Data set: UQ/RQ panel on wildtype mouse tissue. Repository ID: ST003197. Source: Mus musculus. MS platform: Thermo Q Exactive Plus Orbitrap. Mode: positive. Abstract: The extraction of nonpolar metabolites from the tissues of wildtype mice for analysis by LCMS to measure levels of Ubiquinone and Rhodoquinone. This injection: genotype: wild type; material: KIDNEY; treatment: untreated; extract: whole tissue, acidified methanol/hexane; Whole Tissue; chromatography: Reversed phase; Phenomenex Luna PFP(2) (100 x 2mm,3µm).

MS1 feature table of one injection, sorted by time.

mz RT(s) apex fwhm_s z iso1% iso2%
908.507 601 2.1e4 4 - - -
932.530 602 4.6e4 3 - - -
934.563 602 3.9e4 1 - - -
771.530 602 3.2e4 2 - - -
970.472 602 2.1e4 2 - - -
873.536 602 1.9e4 3 - - -
940.517 602 1.9e4 3 - - -
876.447 602 3.9e4 2 1 60 -
857.522 602 2.1e4 2 - - -
835.509 602 6.3e4 2 - - -
854.580 602 4.4e4 5 1 44 -
944.463 602 3.5e4 2 - - -
880.496 602 3.4e4 2 - - -
872.550 602 2.9e4 2 - - -
805.559 602 5.9e4 5 - - -
897.545 602 5.6e4 3 - - -
884.550 602 2.6e4 4 - - -
861.542 602 1.8e4 8 - - -
784.478 602 4.5e4 2 1 56 -
935.551 602 1.9e4 5 - - -
950.558 602 2.0e4 1 - - -
795.600 603 3.4e4 3 - - -
726.557 603 2.4e4 5 - - -
877.557 603 1.8e4 1 - - -
934.550 603 3.5e4 5 - - -
820.606 603 2.5e4 3 - - -
906.632 603 6.3e4 3 - - -
885.559 603 3.2e4 14 - - -
892.486 603 1.8e4 1 - - -
900.573 603 3.6e4 6 1 61 -
856.593 603 3.2e4 2 - - -
771.558 603 2.6e4 1 - - -
980.499 603 2.2e4 1 1 59 -
831.565 604 5.9e4 5 - - -
820.513 604 2.2e4 1 - - -
950.536 604 1.8e4 1 - - -
876.558 604 4.3e4 41 - - -
907.613 604 2.5e4 21 - - -
947.500 604 1.7e4 7 - - -
787.622 604 3.9e4 2 - - -
907.497 604 1.7e4 1 - - -
850.473 604 3.0e4 3 - - -
926.532 604 2.6e4 2 - - -
949.513 604 1.8e4 3 - - -
925.515 604 4.3e4 9 1 50 -
824.443 604 2.9e4 2 - - -
877.560 604 2.5e4 14 - - -
882.510 604 2.1e4 1 - - -
779.596 604 3.0e4 1 - - -
778.467 604 2.0e4 1 - - -
901.581 605 2.1e4 1 - - -
927.520 605 2.1e4 4 - - -
884.532 605 2.3e4 1 - - -
908.494 605 2.0e4 3 - - -
864.433 605 2.5e4 7 - - -
906.605 605 5.4e4 1 - - -
898.477 606 1.9e4 3 1 76 -
771.578 606 4.1e4 11 - - -
907.487 606 1.9e4 14 - - -
839.552 606 2.9e4 5 - - -
929.587 606 2.3e4 18 - - -
884.545 606 2.7e4 3 - - -
797.587 606 2.4e4 4 - - -
850.488 607 1.9e4 2 - - -
890.606 607 2.4e4 2 - - -
848.463 607 2.7e4 6 - - -
764.235 607 2.0e4 9 - - -
890.470 607 1.9e4 5 - - -
906.631 607 5.9e4 1 - - -
797.593 607 2.9e4 11 - - -
896.463 607 2.6e4 10 - - -
650.522 607 4.0e4 24 - - -
892.504 607 2.1e4 9 1 55 -
856.577 608 1.7e4 2 - - -
874.495 608 2.3e4 12 - - -
881.493 608 1.8e4 1 - - -
858.529 608 2.6e4 1 - - -
710.513 608 2.2e4 24 - - -
787.504 609 5.9e4 9 - - -
859.542 609 3.9e4 32 - - -
762.616 609 2.3e4 9 - - -
880.453 609 1.7e4 2 - - -
908.496 609 2.0e4 3 - - -
900.578 609 2.7e4 1 - - -
886.536 609 1.9e4 18 - - -
815.570 610 4.5e4 7 - - -
860.530 610 2.0e4 4 - - -
906.630 610 6.5e4 4 - - -
811.615 610 6.5e4 18 - - -
882.486 610 2.4e4 17 - - -
898.474 610 1.7e4 9 - - -
820.607 610 3.9e4 7 - - -
858.522 610 2.5e4 4 - - -
900.551 611 3.0e4 31 - - -
848.458 611 2.1e4 1 - - -
844.514 611 1.7e4 2 - - -
757.555 612 2.4e4 14 - - -
731.594 612 1.9e4 7 - - -
815.716 612 6.4e4 8 - - -
815.543 612 4.2e4 2 - - -
850.489 613 1.8e4 5 - - -
883.528 613 3.0e4 3 - - -
839.558 613 2.9e4 7 - - -
725.546 613 3.2e4 2 - - -
795.604 614 5.3e4 14 - - -
860.538 614 2.6e4 3 - - -
815.690 614 6.2e4 2 - - -
892.495 615 1.8e4 1 - - -
906.600 615 5.7e4 4 - - -
884.533 615 2.2e4 2 - - -
731.589 615 2.1e4 7 - - -
906.629 616 5.9e4 4 - - -
896.479 616 2.0e4 14 - - -
850.484 616 2.0e4 3 - - -
858.518 616 2.5e4 5 - - -
831.558 616 2.1e4 5 - - -
890.599 616 1.9e4 1 - - -
883.529 616 2.8e4 17 - - -
706.549 616 1.9e4 12 - - -
943.486 616 1.7e4 18 - - -
831.576 617 2.1e4 1 - - -
852.553 617 1.8e4 3 - - -
860.529 617 2.5e4 2 - - -
802.469 617 2.4e4 10 - - -
815.690 617 6.0e4 7 - - -
795.595 617 4.8e4 1 - - -
877.552 618 2.1e4 1 - - -
902.568 618 3.1e4 23 - - -
831.558 618 2.1e4 1 - - -
877.562 618 2.2e4 3 - - -
815.566 618 4.3e4 2 - - -
820.605 619 4.4e4 6 - - -
890.574 619 2.3e4 6 - - -
731.591 619 2.1e4 29 - - -
885.554 619 3.1e4 43 - - -
740.248 619 2.6e4 40 - - -
892.498 619 1.8e4 8 - - -
884.526 619 1.8e4 2 - - -
860.527 620 1.9e4 5 - - -
906.599 620 5.5e4 1 - - -
840.572 620 2.8e4 15 - - -
831.579 620 2.0e4 2 - - -
820.612 620 3.7e4 2 - - -
848.466 620 2.5e4 23 1 54 -
815.541 620 4.8e4 7 - - -
884.541 620 2.3e4 5 - - -
890.560 620 2.2e4 2 - - -
740.797 621 2.8e4 35 - - -
902.591 621 2.6e4 2 - - -
815.716 622 6.5e4 5 - - -
912.578 622 2.6e4 16 - - -
906.625 622 6.3e4 3 - - -
824.466 622 2.4e4 16 - - -
840.440 622 1.9e4 12 - - -
839.556 623 2.4e4 20 - - -
854.561 623 1.7e4 6 - - -
866.466 623 1.7e4 3 - - -
860.532 623 1.7e4 2 - - -
877.551 623 2.1e4 6 - - -
840.427 623 2.1e4 1 - - -
850.473 624 2.0e4 2 - - -
815.690 624 5.5e4 2 - - -
757.556 624 2.1e4 9 - - -
820.605 624 4.2e4 12 - - -
706.545 624 1.8e4 2 - - -
907.616 624 1.8e4 6 - - -
802.460 625 2.3e4 2 - - -
860.526 625 2.0e4 3 - - -
803.474 625 2.0e4 3 - - -
840.431 625 2.6e4 5 - - -
897.480 625 1.8e4 14 - - -
815.716 625 6.8e4 1 - - -
840.439 625 2.2e4 2 - - -
814.666 625 2.2e4 1 - - -
881.496 626 1.8e4 6 - - -
886.544 626 1.7e4 2 - - -
890.562 626 1.9e4 1 - - -
941.485 626 2.9e4 14 - - -
803.466 626 1.8e4 3 - - -
802.448 626 2.1e4 4 - - -
860.532 626 2.1e4 5 - - -
817.578 626 3.7e4 61 - - -
902.593 626 2.3e4 1 - - -
706.552 626 2.0e4 2 - - -
926.514 626 1.7e4 5 - - -
907.486 627 2.4e4 12 - - -
850.489 627 2.7e4 1 1 48 -
840.569 628 2.8e4 2 - - -
720.556 628 2.8e4 11 - - -
850.476 628 2.4e4 5 1 54 -
884.535 628 2.2e4 3 - - -
902.566 628 2.3e4 3 - - -
815.541 628 4.6e4 3 - - -
771.517 628 3.7e4 3 - - -
866.453 628 3.2e4 7 - - -
941.484 628 2.6e4 2 - - -
882.487 628 2.4e4 8 - - -
884.525 629 2.2e4 2 - - -
892.501 629 2.1e4 5 - - -
896.459 629 1.9e4 1 - - -
